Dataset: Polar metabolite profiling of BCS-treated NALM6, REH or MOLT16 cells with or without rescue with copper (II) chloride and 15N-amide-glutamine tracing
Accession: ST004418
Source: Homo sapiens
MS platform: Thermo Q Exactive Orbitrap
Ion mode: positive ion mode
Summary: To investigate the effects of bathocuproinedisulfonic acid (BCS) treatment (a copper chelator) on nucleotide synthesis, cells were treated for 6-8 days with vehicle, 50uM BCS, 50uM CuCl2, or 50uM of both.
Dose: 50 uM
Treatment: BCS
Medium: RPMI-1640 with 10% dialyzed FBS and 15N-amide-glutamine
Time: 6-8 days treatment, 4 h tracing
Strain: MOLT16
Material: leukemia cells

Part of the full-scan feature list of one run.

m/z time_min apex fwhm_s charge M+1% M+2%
600.058 8.84 1.5e5 29 - - -
363.070 8.84 1.5e5 10 - - -
178.159 8.84 9.6e4 15 - - -
123.080 8.84 8.3e4 13 - - -
257.998 8.86 3.9e5 16 - - -
113.035 8.86 2.2e5 25 - - -
293.010 8.86 2.1e5 18 - - -
297.068 8.86 2.1e5 15 - - -
431.146 8.86 2.0e5 12 - - -
309.226 8.86 1.5e5 22 - - -
309.128 8.86 1.5e5 9 - - -
130.159 8.86 1.4e5 15 - - -
788.611 8.86 1.3e5 19 - - -
213.048 8.88 2.3e5 26 - - -
688.108 8.88 1.6e5 16 - - -
316.161 8.88 1.6e5 10 - - -
184.061 8.88 1.5e5 13 - - -
386.118 8.88 1.3e5 15 - - -
236.123 8.88 1.2e5 9 - - -
230.175 8.88 1.1e5 9 - - -
393.289 8.88 1.1e5 16 - - -
172.142 8.88 1.0e5 16 - - -
168.066 8.88 8.4e4 18 - - -
408.112 8.91 5.7e5 18 - - -
90.055 8.91 3.9e5 15 - - -
207.098 8.91 2.5e5 18 - - -
211.019 8.91 2.3e5 16 - - -
338.097 8.91 1.5e5 9 - - -
113.107 8.91 1.3e5 25 - - -
175.090 8.91 1.1e5 18 - - -
197.045 8.91 1.1e5 12 - - -
390.059 8.93 9.2e5 18 - - -
293.086 8.93 8.7e5 35 - - -
129.066 8.93 4.7e5 13 - - -
396.112 8.93 2.0e5 12 - - -
414.062 8.93 1.9e5 7 - - -
204.087 8.93 1.5e5 19 - - -
380.166 8.93 1.5e5 10 - - -
345.091 8.93 1.5e5 18 - - -
243.049 8.93 1.2e5 16 - - -
363.113 8.93 1.1e5 18 - - -
212.055 8.93 1.1e5 9 - - -
359.107 8.93 1.0e5 12 - - -
170.118 8.93 9.9e4 16 - - -
361.123 8.93 9.4e4 7 - - -
124.041 8.93 7.5e4 12 - - -
323.093 8.96 8.3e5 13 - - -
334.123 8.96 4.6e5 10 - - -
282.081 8.96 3.0e5 26 - - -
164.085 8.96 2.8e5 22 - - -
395.013 8.96 2.7e5 15 - - -
405.207 8.96 2.3e5 15 - - -
315.068 8.96 2.2e5 29 - - -
165.066 8.96 1.3e5 19 - - -
128.144 8.96 1.3e5 31 - - -
129.102 8.96 1.3e5 19 - - -
401.068 8.96 1.2e5 10 - - -
429.124 8.96 1.2e5 9 - - -
415.097 8.96 1.1e5 10 - - -
345.075 8.96 1.1e5 10 - - -
240.050 8.96 9.9e4 12 - - -
380.081 8.98 8.2e5 16 1 16 -
355.066 8.98 8.2e5 36 - - -
275.075 8.98 5.7e5 38 - - -
232.042 8.98 5.4e5 13 - - -
223.092 8.98 4.8e5 18 - - -
391.097 8.98 4.7e5 10 - - -
379.097 8.98 4.4e5 16 - - -
383.011 8.98 2.9e5 9 - - -
119.045 8.98 2.5e5 15 - - -
286.053 8.98 2.4e5 16 - - -
389.019 8.98 1.6e5 7 - - -
290.086 8.98 1.5e5 15 - - -
331.112 8.98 1.4e5 13 - - -
177.087 8.98 1.3e5 7 - - -
340.112 8.98 1.1e5 7 - - -
423.124 8.98 9.4e4 9 - - -
145.050 8.98 9.1e4 13 - - -
229.198 8.98 7.6e4 10 - - -
214.032 9.01 4.1e5 10 - - -
353.117 9.01 1.9e5 16 - - -
150.027 9.01 1.6e5 28 - - -
164.091 9.01 1.5e5 16 - - -
312.091 9.01 1.4e5 13 - - -
180.087 9.01 1.2e5 18 - - -
401.079 9.01 1.2e5 6 - - -
128.107 9.01 1.0e5 15 - - -
261.107 9.01 9.8e4 13 - - -
419.081 9.03 4.5e5 15 - - -
412.097 9.03 1.4e5 9 - - -
164.067 9.05 3.0e5 25 - - -
686.093 9.08 5.9e5 12 1 28 -
123.040 9.08 4.0e5 26 - - -
190.050 9.08 1.7e5 23 - - -
111.092 9.08 1.5e5 45 - - -
123.055 9.10 7.1e5 16 - - -
73.790 9.10 5.5e5 10 - - -
332.560 9.10 4.3e5 9 - - -
105.110 9.10 4.1e5 7 - - -
243.097 9.10 3.2e5 25 - - -
362.106 9.10 1.8e5 16 - - -
295.138 9.13 6.9e5 9 - - -
85.052 9.13 3.8e5 6 - - -
338.131 9.13 1.8e5 7 - - -
148.065 9.15 7.7e5 10 - - -
136.062 9.15 7.1e5 20 - - -
192.087 9.15 5.2e5 35 - - -
152.045 9.15 3.6e5 7 - - -
130.039 9.15 3.0e5 29 - - -
508.124 9.18 9.5e5 13 - - -
148.026 9.18 5.8e5 13 - - -
130.010 9.18 5.5e5 9 - - -
848.127 9.18 3.2e5 9 - - -
507.127 9.18 3.0e5 6 - - -
221.003 9.18 1.9e5 13 - - -
437.091 9.20 7.2e5 17 - - -
236.076 9.20 5.7e5 19 - - -
85.041 9.20 4.9e5 13 - - -
103.052 9.20 1.7e5 12 - - -
266.086 9.22 9.4e5 26 - - -
85.052 9.22 6.6e5 9 - - -
183.040 9.22 4.0e5 19 - - -
101.071 9.22 3.0e5 30 - - -
124.087 9.22 2.4e5 48 - - -
336.101 9.22 1.8e5 15 - - -
75.031 9.25 3.5e5 13 - - -
170.097 9.25 3.2e5 223 - - -
261.059 9.25 2.8e5 32 - - -
274.055 9.25 1.8e5 16 - - -
130.041 9.27 6.6e5 12 - - -
130.011 9.27 5.1e5 7 - - -
394.077 9.30 7.5e5 20 - - -
150.080 9.30 6.7e5 19 - - -
130.034 9.30 5.0e5 14 - - -
148.094 9.30 4.4e5 17 - - -
159.029 9.30 3.1e5 17 - - -
137.035 9.30 2.9e5 12 - - -
80.050 9.30 2.1e5 33 - - -
74.024 9.32 9.6e5 6 - - -
517.130 9.32 5.7e5 17 - - -
416.066 9.32 5.2e5 22 - - -
155.043 9.32 5.2e5 19 - - -
114.091 9.32 3.8e5 137 - - -
531.157 9.32 3.2e5 22 - - -
360.149 9.35 6.6e5 12 - - -
435.018 9.35 3.7e5 15 - - -
133.054 9.35 3.1e5 12 - - -
175.043 9.35 2.6e5 15 - - -
222.061 9.35 2.6e5 23 - - -
309.091 9.35 2.0e5 13 - - -
373.036 9.35 1.9e5 9 - - -
281.097 9.35 1.8e5 14 - - -
260.113 9.35 1.7e5 10 - - -
492.114 9.37 6.9e5 13 - - -
666.130 9.37 6.5e5 13 - - -
214.032 9.37 4.5e5 13 - - -
248.123 9.37 2.9e5 19 - - -
125.076 9.37 2.8e5 13 - - -
163.051 9.37 2.4e5 7 - - -
111.008 9.37 2.3e5 20 - - -
274.091 9.37 2.3e5 26 - - -
372.043 9.37 2.2e5 9 - - -
290.086 9.37 2.0e5 22 - - -
334.123 9.37 2.0e5 10 - - -
365.081 9.39 6.6e5 13 - - -
363.113 9.39 6.4e5 17 - - -
311.050 9.39 6.3e5 10 - - -
265.102 9.39 5.6e5 17 - - -
217.082 9.39 4.1e5 12 - - -
144.982 9.39 3.5e5 71 - - -
337.086 9.39 3.4e5 20 - - -
375.051 9.39 3.2e5 17 - - -
170.058 9.39 3.0e5 10 - - -
235.092 9.39 2.9e5 15 - - -
273.071 9.39 2.8e5 7 - - -
446.107 9.39 2.7e5 10 - - -
262.102 9.39 2.7e5 19 - - -
433.330 9.39 2.7e5 28 - - -
201.087 9.39 2.6e5 20 - - -
738.131 9.39 2.6e5 13 - - -
337.094 9.39 2.5e5 12 - - -
391.017 9.39 2.5e5 28 - - -
204.087 9.39 2.4e5 13 - - -
167.045 9.39 2.4e5 15 - - -
317.077 9.39 2.4e5 10 - - -
70.029 9.39 2.3e5 10 - - -
203.103 9.39 2.3e5 52 - - -
342.101 9.39 1.9e5 10 - - -
127.050 9.39 1.7e5 74 - - -
376.066 9.39 1.7e5 7 - - -
267.118 9.39 1.6e5 28 - - -
118.079 9.42 8.9e5 63 - - -
197.056 9.42 8.2e5 12 - - -
255.016 9.42 7.8e5 16 - - -
157.061 9.42 7.8e5 12 - - -
304.065 9.42 7.6e5 12 - - -
368.080 9.42 6.6e5 15 - - -
393.101 9.42 6.4e5 15 - - -
277.102 9.42 5.3e5 13 - - -
381.112 9.42 5.3e5 17 - - -
204.044 9.42 4.5e5 19 - - -
320.107 9.42 4.0e5 19 - - -
264.084 9.42 3.5e5 9 - - -
267.060 9.42 3.5e5 12 - - -
433.093 9.42 2.4e5 12 - - -
286.055 9.42 2.4e5 15 - - -
287.086 9.42 2.3e5 22 - - -
229.081 9.42 2.3e5 7 - - -
393.081 9.42 2.2e5 19 - - -
384.089 9.42 2.0e5 10 - - -
113.035 9.42 1.4e5 13 - - -
276.997 9.44 8.4e5 15 - - -
551.074 9.44 8.2e5 19 1 31 -
237.006 9.44 8.1e5 17 - - -
447.104 9.44 7.9e5 12 - - -
351.042 9.44 7.4e5 12 - - -
158.154 9.44 7.1e5 17 - - -
190.071 9.44 6.1e5 13 - - -
179.045 9.44 5.9e5 12 - - -
248.076 9.44 5.5e5 16 - - -
113.023 9.44 4.8e5 17 - - -
272.087 9.44 4.8e5 10 - - -
306.081 9.44 4.6e5 12 - - -
155.045 9.44 4.5e5 15 - - -
318.080 9.44 4.4e5 19 - - -
324.091 9.44 4.2e5 20 - - -
429.058 9.44 4.1e5 10 - - -
213.048 9.44 4.0e5 12 - - -
693.132 9.44 3.8e5 16 - - -
209.056 9.44 3.5e5 10 - - -
87.044 9.44 3.5e5 10 - - -
222.097 9.44 3.5e5 22 - - -
430.090 9.44 3.4e5 22 - - -
742.090 9.44 3.0e5 12 - - -
170.044 9.44 2.9e5 20 - - -
134.045 9.44 2.8e5 6 - - -
234.060 9.44 2.7e5 16 - - -
214.058 9.44 2.4e5 10 - - -
463.119 9.44 2.3e5 10 - - -
344.096 9.44 2.0e5 13 - - -
366.101 9.44 2.0e5 7 - - -
452.102 9.44 1.9e5 9 - - -
408.112 9.44 1.9e5 12 - - -
189.087 9.44 1.8e5 25 - - -
362.107 9.44 1.7e5 12 - - -
274.102 9.47 9.5e5 22 - - -
264.071 9.47 9.1e5 13 - - -
364.097 9.47 8.8e5 12 - - -
178.071 9.47 8.3e5 13 - - -
743.087 9.47 7.7e5 12 - - -
206.066 9.47 6.3e5 13 - - -
213.087 9.47 5.8e5 17 - - -
405.112 9.47 5.6e5 17 - - -
195.077 9.47 5.5e5 9 - - -
340.086 9.47 5.3e5 16 - - -
350.118 9.47 4.5e5 19 - - -
214.071 9.47 4.5e5 13 - - -
301.052 9.47 4.4e5 7 - - -
352.086 9.47 4.1e5 19 - - -
320.060 9.47 4.1e5 12 - - -
567.051 9.47 4.0e5 20 - - -
176.056 9.47 3.9e5 13 - - -
124.063 9.47 3.8e5 13 - - -
258.060 9.47 3.8e5 32 - - -
164.056 9.47 3.8e5 9 - - -
142.050 9.47 3.7e5 17 - - -
230.027 9.47 3.6e5 13 - - -
345.041 9.47 3.5e5 9 - - -
344.057 9.47 3.4e5 12 - - -
461.016 9.47 3.3e5 9 - - -
312.091 9.47 3.3e5 19 - - -
415.097 9.47 3.2e5 23 - - -
218.066 9.47 3.2e5 19 - - -
158.045 9.47 3.1e5 13 - - -
164.085 9.47 3.0e5 36 - - -
466.099 9.47 3.0e5 7 - - -
398.015 9.47 3.0e5 13 - - -
241.082 9.47 2.6e5 23 - - -
216.050 9.47 2.5e5 15 - - -
552.101 9.47 2.4e5 13 - - -
179.064 9.47 2.4e5 586 - - -
292.102 9.47 2.4e5 23 - - -
386.118 9.47 2.4e5 20 - - -
346.086 9.47 2.2e5 9 - - -
171.029 9.47 2.2e5 10 - - -
349.086 9.47 2.1e5 12 - - -
431.111 9.47 2.1e5 10 - - -
377.117 9.47 2.0e5 29 - - -
154.050 9.47 2.0e5 17 - - -
202.071 9.47 1.9e5 77 - - -
252.071 9.47 1.9e5 12 - - -
144.029 9.47 1.9e5 6 - - -
205.034 9.47 1.8e5 6 - - -
279.089 9.47 1.7e5 10 - - -
143.045 9.47 1.7e5 23 - - -
126.019 9.47 1.6e5 6 - - -
314.107 9.47 1.5e5 9 - - -
100.076 9.47 1.4e5 17 - - -
185.056 9.49 8.8e5 12 - - -
316.063 9.49 8.4e5 10 - - -
172.061 9.49 7.7e5 12 - - -
537.042 9.49 6.4e5 13 - - -
160.061 9.49 6.1e5 15 - - -
364.123 9.49 5.5e5 23 - - -
346.062 9.49 5.3e5 13 - - -
139.050 9.49 3.8e5 32 - - -
259.092 9.49 3.5e5 22 - - -
190.083 9.49 3.1e5 17 - - -
153.066 9.49 2.0e5 17 - - -
343.112 9.49 1.9e5 22 - - -
145.050 9.49 1.9e5 29 - - -
522.096 9.49 1.8e5 9 - - -
272.075 9.49 1.4e5 7 - - -
148.084 9.51 6.1e5 9 - - -
232.092 9.51 5.9e5 17 - - -
281.061 9.51 5.0e5 33 - - -
157.080 9.51 3.6e5 47 - - -
148.047 9.51 3.2e5 13 - - -
249.071 9.51 2.8e5 12 - - -
323.117 9.51 1.8e5 9 - - -
355.067 9.54 9.1e5 19 - - -
507.114 9.54 6.7e5 7 - - -
133.080 9.54 3.1e5 581 - - -
279.058 9.54 2.9e5 10 - - -
234.097 9.54 2.1e5 50 - - -
298.038 9.54 1.8e5 31 - - -
338.118 9.56 9.4e5 13 - - -
181.097 9.56 7.1e5 26 - - -
184.063 9.56 5.5e5 23 - - -
110.071 9.56 3.6e5 67 - - -
332.077 9.56 2.9e5 13 - - -
399.249 9.56 2.7e5 213 - - -
358.123 9.56 2.7e5 29 - - -
195.123 9.56 2.6e5 508 - - -
130.010 9.56 2.1e5 13 - - -
295.112 9.59 5.5e5 28 - - -
198.052 9.59 3.8e5 15 - - -
368.090 9.59 3.7e5 10 - - -
89.055 9.59 3.4e5 10 - - -
170.097 9.59 2.8e5 574 - - -
400.079 9.59 2.1e5 9 - - -
131.050 9.59 2.0e5 17 - - -
290.240 9.59 1.9e5 52 - - -
79.043 9.59 1.8e5 15 - - -
130.011 9.59 1.5e5 10 - - -
115.123 9.59 1.1e5 7 - - -
85.028 9.61 5.4e5 32 - - -
148.069 9.61 5.3e5 13 - - -
148.049 9.61 4.5e5 10 - - -
317.082 9.61 3.9e5 9 - - -
98.984 9.61 3.9e5 7 - - -
153.071 9.61 3.2e5 12 - - -
107.066 9.61 2.4e5 12 - - -
384.113 9.61 2.2e5 13 - - -
509.160 9.61 2.1e5 12 - - -
163.112 9.61 1.7e5 12 - - -
211.108 9.61 1.4e5 12 - - -
446.067 9.61 1.3e5 17 - - -
146.165 9.64 3.8e5 15 - - -
222.029 9.64 3.8e5 12 - - -
479.130 9.64 2.3e5 10 - - -
371.041 9.64 2.0e5 12 - - -
554.132 9.64 1.4e5 12 - - -
237.108 9.66 7.1e5 19 - - -
238.045 9.66 6.8e5 13 - - -
399.129 9.66 2.8e5 7 - - -
359.107 9.66 2.8e5 23 - - -
538.136 9.66 2.4e5 10 - - -
205.082 9.66 1.4e5 16 - - -
185.071 9.68 7.0e5 15 - - -
156.042 9.68 5.5e5 16 - - -
96.044 9.68 4.1e5 22 - - -
322.095 9.68 3.7e5 31 - - -
340.026 9.68 2.1e5 17 - - -
150.128 9.68 1.8e5 16 - - -
129.102 9.68 1.3e5 22 - - -
83.060 9.71 5.3e5 155 - - -
247.139 9.71 3.2e5 13 - - -
298.095 9.71 3.0e5 22 - - -
163.133 9.71 1.8e5 577 - - -
516.152 9.71 1.8e5 12 - - -
264.047 9.71 1.8e5 17 - - -
429.096 9.71 1.5e5 16 - - -
263.049 9.71 1.5e5 9 - - -
172.141 9.71 1.4e5 20 - - -
345.104 9.73 4.0e5 13 - - -
515.135 9.73 2.0e5 7 - - -
86.096 9.73 1.9e5 29 - - -
71.073 9.73 1.3e5 10 - - -
151.097 9.73 1.2e5 10 - - -
128.143 9.73 1.1e5 20 - - -
710.113 9.78 2.8e5 10 - - -
156.066 9.78 1.3e5 13 - - -
380.166 9.78 1.2e5 26 - - -
115.123 9.78 9.1e4 13 - - -
280.101 9.81 2.6e5 36 - - -
159.077 9.81 1.7e5 25 - - -
691.133 9.81 1.6e5 9 - - -
390.063 9.81 1.5e5 15 - - -
460.119 9.81 1.2e5 10 - - -
